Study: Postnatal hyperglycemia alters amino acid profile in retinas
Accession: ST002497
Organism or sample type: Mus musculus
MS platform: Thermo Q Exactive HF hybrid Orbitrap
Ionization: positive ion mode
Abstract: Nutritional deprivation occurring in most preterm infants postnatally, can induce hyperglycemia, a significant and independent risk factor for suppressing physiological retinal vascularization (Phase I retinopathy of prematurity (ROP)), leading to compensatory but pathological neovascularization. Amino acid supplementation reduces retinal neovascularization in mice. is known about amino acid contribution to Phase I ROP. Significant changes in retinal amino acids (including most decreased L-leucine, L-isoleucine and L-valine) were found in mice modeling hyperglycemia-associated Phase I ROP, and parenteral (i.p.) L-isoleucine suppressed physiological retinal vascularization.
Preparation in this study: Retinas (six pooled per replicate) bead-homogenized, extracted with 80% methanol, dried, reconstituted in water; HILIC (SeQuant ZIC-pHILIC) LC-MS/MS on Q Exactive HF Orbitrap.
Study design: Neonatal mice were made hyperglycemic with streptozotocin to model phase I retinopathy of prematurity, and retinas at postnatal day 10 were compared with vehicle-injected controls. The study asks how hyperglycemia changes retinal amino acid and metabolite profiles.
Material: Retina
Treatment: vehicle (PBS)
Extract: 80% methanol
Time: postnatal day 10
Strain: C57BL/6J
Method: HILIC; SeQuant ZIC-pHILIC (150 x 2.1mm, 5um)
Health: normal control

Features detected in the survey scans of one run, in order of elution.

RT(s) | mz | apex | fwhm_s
405 | 207.112 | 2.3e5 | 17
405 | 111.081 | 2.1e5 | 17
405 | 294.154 | 1.6e5 | 29
405 | 205.064 | 1.4e5 | 16
405 | 330.059 | 1.3e5 | 20
405 | 403.097 | 1.2e5 | 9
405 | 377.173 | 1.1e5 | 12
405 | 140.079 | 7.8e4 | 15
405 | 93.070 | 5.6e4 | 14
406 | 149.060 | 2.6e5 | 17
406 | 190.086 | 1.6e5 | 14
406 | 331.128 | 7.3e4 | 13
406 | 115.058 | 6.7e4 | 17
406 | 302.170 | 5.1e4 | 19
408 | 303.121 | 2.6e5 | 15
408 | 246.133 | 2.1e5 | 22
408 | 158.991 | 1.8e5 | 13
408 | 302.027 | 1.2e5 | 13
408 | 91.055 | 9.0e4 | 20
408 | 208.118 | 7.6e4 | 16
408 | 175.116 | 6.4e4 | 13
408 | 217.139 | 6.3e4 | 17
408 | 121.078 | 5.5e4 | 10
409 | 128.101 | 2.2e5 | 17
409 | 136.605 | 1.2e5 | 16
409 | 169.084 | 8.1e4 | 10
409 | 904.761 | 6.8e4 | 14
409 | 152.107 | 6.7e4 | 14
409 | 129.131 | 4.3e4 | 13
409 | 186.934 | 4.0e4 | 15
411 | 162.076 | 4.3e5 | 24
411 | 311.148 | 3.0e5 | 15
411 | 120.105 | 2.1e5 | 14
411 | 159.064 | 2.0e5 | 32
411 | 167.083 | 1.9e5 | 17
411 | 295.157 | 1.5e5 | 24
411 | 176.155 | 1.3e5 | 15
411 | 227.139 | 1.3e5 | 19
411 | 176.999 | 1.2e5 | 13
411 | 120.058 | 1.2e5 | 21
411 | 201.057 | 1.0e5 | 29
411 | 241.128 | 6.3e4 | 22
411 | 186.935 | 6.3e4 | 18
411 | 124.085 | 5.5e4 | 14
411 | 313.149 | 4.9e4 | 20
411 | 226.192 | 4.3e4 | 13
412 | 166.048 | 3.9e5 | 11
412 | 139.046 | 3.3e5 | 23
412 | 149.023 | 2.2e5 | 21
412 | 166.050 | 2.2e5 | 20
412 | 370.115 | 1.9e5 | 24
412 | 179.075 | 1.6e5 | 24
412 | 144.065 | 1.2e5 | 64
412 | 138.030 | 8.9e4 | 15
412 | 231.170 | 8.2e4 | 17
412 | 247.092 | 5.6e4 | 13
412 | 360.076 | 5.5e4 | 9
412 | 88.356 | 5.1e4 | 12
414 | 160.025 | 2.1e5 | 33
414 | 158.992 | 1.7e5 | 26
414 | 137.490 | 1.6e5 | 11
414 | 294.976 | 1.2e5 | 16
414 | 138.029 | 1.0e5 | 20
414 | 148.039 | 8.7e4 | 19
414 | 276.107 | 8.3e4 | 104
414 | 138.013 | 7.0e4 | 23
414 | 157.077 | 5.6e4 | 26
414 | 352.123 | 5.2e4 | 16
414 | 213.094 | 5.2e4 | 20
414 | 115.403 | 5.1e4 | 22
414 | 139.039 | 4.8e4 | 15
414 | 102.055 | 4.8e4 | 19
415 | 136.603 | 2.1e5 | 9
415 | 133.841 | 7.8e4 | 23
415 | 279.250 | 7.1e4 | 22
415 | 100.529 | 5.5e4 | 22
415 | 115.404 | 5.4e4 | 22
416 | 296.063 | 4.4e5 | 26
416 | 160.062 | 1.8e5 | 20
416 | 304.131 | 7.9e4 | 9
416 | 628.319 | 6.9e4 | 16
416 | 120.039 | 6.9e4 | 9
416 | 353.425 | 6.5e4 | 26
416 | 88.355 | 4.3e4 | 24
417 | 94.040 | 2.6e5 | 20
417 | 239.994 | 1.4e5 | 18
417 | 136.606 | 1.3e5 | 14
417 | 137.488 | 1.3e5 | 23
417 | 120.066 | 1.1e5 | 25
417 | 628.309 | 6.9e4 | 26
417 | 120.019 | 5.7e4 | 16
419 | 311.040 | 3.1e5 | 28
419 | 567.144 | 2.5e5 | 13
419 | 307.151 | 1.1e5 | 28
419 | 252.123 | 1.0e5 | 21
419 | 461.616 | 8.4e4 | 20
419 | 136.038 | 8.3e4 | 24
419 | 904.773 | 6.7e4 | 24
419 | 135.067 | 6.5e4 | 17
419 | 285.005 | 6.0e4 | 13
419 | 226.191 | 5.8e4 | 24
419 | 69.812 | 3.7e4 | 11
420 | 273.001 | 1.2e5 | 17
420 | 176.005 | 9.2e4 | 30
420 | 241.992 | 6.2e4 | 29
420 | 99.056 | 4.5e4 | 32
420 | 279.159 | 3.9e4 | 21
421 | 164.037 | 1.8e5 | 17
421 | 222.799 | 1.0e5 | 19
421 | 263.110 | 9.1e4 | 22
421 | 136.062 | 8.6e4 | 23
421 | 138.014 | 5.9e4 | 12
421 | 400.244 | 5.0e4 | 83
424 | 317.048 | 2.7e5 | 14
424 | 203.102 | 1.2e5 | 17
424 | 453.087 | 7.0e4 | 9
424 | 337.146 | 5.2e4 | 13
424 | 112.029 | 4.7e4 | 17
424 | 180.159 | 4.0e4 | 20
424 | 100.529 | 4.0e4 | 8
425 | 386.118 | 1.3e5 | 14
425 | 241.112 | 9.6e4 | 28
425 | 72.081 | 5.8e4 | 11
425 | 208.098 | 5.8e4 | 14
425 | 196.983 | 4.4e4 | 6
425 | 329.004 | 4.2e4 | 17
425 | 186.076 | 3.9e4 | 12
425 | 365.133 | 3.8e4 | 10
427 | 455.188 | 6.4e4 | 14
427 | 339.030 | 5.6e4 | 6
427 | 137.069 | 5.5e4 | 9
427 | 90.056 | 4.8e4 | 37
427 | 104.107 | 3.7e4 | 37
427 | 223.071 | 3.7e4 | 6
428 | 139.098 | 2.7e5 | 15
428 | 250.079 | 9.4e4 | 20
428 | 186.112 | 9.2e4 | 15
428 | 145.985 | 6.7e4 | 13
428 | 158.081 | 5.5e4 | 14
428 | 240.207 | 4.9e4 | 13
428 | 105.074 | 3.7e4 | 18
429 | 202.991 | 1.0e5 | 9
429 | 174.076 | 6.3e4 | 13
429 | 112.030 | 4.0e4 | 9
429 | 172.152 | 3.7e4 | 21
430 | 197.078 | 1.7e5 | 9
430 | 128.954 | 1.6e5 | 9
430 | 228.084 | 4.9e4 | 11
430 | 162.022 | 3.7e4 | 10
430 | 235.080 | 3.7e4 | 18
431 | 152.070 | 4.3e4 | 17
431 | 97.992 | 3.8e4 | 13
433 | 132.074 | 2.1e5 | 5
433 | 188.164 | 7.9e4 | 29
433 | 216.058 | 6.4e4 | 6
434 | 275.157 | 3.6e5 | 14
434 | 233.914 | 6.2e4 | 24
434 | 193.094 | 4.5e4 | 12
435 | 124.087 | 3.0e5 | 29
435 | 176.066 | 2.0e5 | 8
435 | 258.108 | 1.5e5 | 16
435 | 188.128 | 1.2e5 | 17
435 | 126.066 | 7.0e4 | 21
435 | 235.912 | 5.8e4 | 17
435 | 269.137 | 4.9e4 | 17
435 | 329.142 | 3.8e4 | 5
437 | 168.076 | 2.3e5 | 20
437 | 217.068 | 1.7e5 | 11
437 | 221.092 | 1.0e5 | 18
437 | 154.084 | 4.5e4 | 11
437 | 261.043 | 4.4e4 | 11
437 | 258.094 | 3.6e4 | 10
438 | 319.054 | 4.8e4 | 11
440 | 107.967 | 2.0e5 | 10
440 | 239.102 | 6.8e4 | 20
440 | 210.079 | 6.0e4 | 12
440 | 132.047 | 5.5e4 | 11
440 | 192.944 | 4.3e4 | 8
440 | 181.039 | 3.8e4 | 16
440 | 140.125 | 3.5e4 | 8
441 | 85.029 | 2.4e5 | 5
441 | 209.091 | 1.7e5 | 17
441 | 370.233 | 7.4e4 | 14
441 | 133.133 | 5.4e4 | 15
441 | 148.993 | 4.2e4 | 11
441 | 102.085 | 4.1e4 | 14
442 | 241.079 | 1.8e5 | 12
442 | 132.019 | 1.4e5 | 10
442 | 132.184 | 1.2e5 | 7
442 | 308.047 | 5.9e4 | 13
442 | 138.102 | 4.0e4 | 17
442 | 184.060 | 3.5e4 | 7
444 | 376.047 | 2.0e5 | 11
444 | 121.048 | 1.8e5 | 10
444 | 122.069 | 1.7e5 | 15
444 | 204.280 | 1.6e5 | 5
444 | 86.082 | 1.5e5 | 10
444 | 243.170 | 1.2e5 | 17
444 | 139.089 | 1.1e5 | 20
444 | 78.067 | 5.1e4 | 14
